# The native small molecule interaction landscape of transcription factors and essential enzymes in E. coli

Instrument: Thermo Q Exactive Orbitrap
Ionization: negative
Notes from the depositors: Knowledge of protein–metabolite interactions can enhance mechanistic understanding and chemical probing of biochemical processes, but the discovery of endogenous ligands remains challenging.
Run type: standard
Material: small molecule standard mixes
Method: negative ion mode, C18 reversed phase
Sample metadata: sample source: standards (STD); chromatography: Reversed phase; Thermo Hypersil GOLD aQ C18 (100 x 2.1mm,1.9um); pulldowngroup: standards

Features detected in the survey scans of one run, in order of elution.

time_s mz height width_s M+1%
220 548.817 3.5e4 29 -
220 444.853 3.4e4 70 -
221 307.097 8.9e4 11 -
221 442.825 6.2e4 138 -
222 252.917 1.1e5 110 -
222 378.864 5.3e4 96 -
222 466.811 5.1e4 47 -
222 250.928 3.5e4 67 -
222 238.937 3.4e4 63 -
222 350.869 2.9e4 24 -
223 368.879 1.1e5 80 -
223 350.922 6.2e4 83 -
223 552.797 4.8e4 44 -
223 315.181 3.7e4 72 -
223 150.953 3.2e4 116 -
223 400.851 2.8e4 17 -
223 482.822 2.6e4 17 -
224 494.806 9.7e4 86 -
224 282.929 6.3e4 122 -
224 168.962 4.1e4 102 -
224 580.772 3.0e4 64 -
224 388.864 2.9e4 71 -
224 294.946 2.7e4 12 -
224 407.193 2.4e4 17 -
224 449.240 2.2e4 8 -
225 309.153 1.1e5 12 -
225 170.067 7.2e4 28 -
225 538.796 7.1e4 92 -
225 255.160 6.5e4 23 -
225 384.855 6.1e4 81 -
225 506.806 5.0e4 45 -
225 388.884 4.9e4 99 -
225 566.812 4.6e4 60 -
225 476.867 3.5e4 45 -
225 512.798 3.0e4 20 -
225 348.871 2.8e4 8 -
225 626.761 2.6e4 19 -
225 428.820 2.6e4 18 -
226 606.771 7.7e4 90 -
226 346.927 5.5e4 71 -
226 208.945 3.6e4 80 -
226 510.818 3.5e4 59 -
226 413.218 3.2e4 42 -
226 493.265 2.6e4 7 -
226 532.838 2.6e4 4 -
226 570.768 2.5e4 14 -
226 174.894 2.4e4 46 -
226 405.213 2.3e4 13 -
226 185.081 2.3e4 11 -
227 249.927 8.8e4 108 -
227 580.792 7.6e4 74 -
227 526.778 5.4e4 94 -
227 255.066 4.1e4 4 -
227 540.794 3.1e4 24 -
227 461.239 2.9e4 15 -
227 250.913 2.6e4 11 -
227 440.865 2.5e4 23 -
227 334.946 2.5e4 27 -
227 206.986 2.3e4 13 -
228 243.036 8.4e4 5 -
228 227.128 6.0e4 28 -
228 427.110 5.3e4 10 -
228 283.155 4.7e4 45 -
228 494.840 3.3e4 49 -
228 306.929 3.1e4 11 -
228 274.903 2.6e4 69 -
228 185.154 2.1e4 9 -
229 508.821 1.0e5 62 -
229 480.826 7.4e4 94 -
229 236.940 5.5e4 95 -
229 436.873 5.0e4 88 -
229 406.913 4.2e4 10 -
229 414.846 3.2e4 70 -
229 313.202 2.5e4 9 -
229 280.932 2.5e4 39 -
230 199.133 9.7e4 28 -
230 321.174 9.0e4 9 -
230 343.212 4.0e4 39 -
230 448.853 3.9e4 60 -
231 394.876 1.1e5 104 -
231 245.175 1.1e5 5 -
231 294.911 1.0e5 93 -
231 251.097 8.5e4 15 -
231 492.844 8.4e4 89 -
231 259.050 8.0e4 6 -
231 343.107 7.1e4 8 -
231 297.102 6.5e4 9 -
231 253.144 6.4e4 9 -
231 390.882 6.0e4 86 -
231 203.016 4.1e4 10 -
231 368.853 3.5e4 76 -
231 518.822 3.2e4 10 -
231 482.821 2.9e4 8 -
231 429.213 2.8e4 32 -
232 520.839 9.5e4 61 -
232 452.850 7.9e4 70 -
232 186.973 7.3e4 146 -
232 188.034 7.1e4 4 -
232 201.149 7.1e4 9 -
232 462.834 6.8e4 90 -
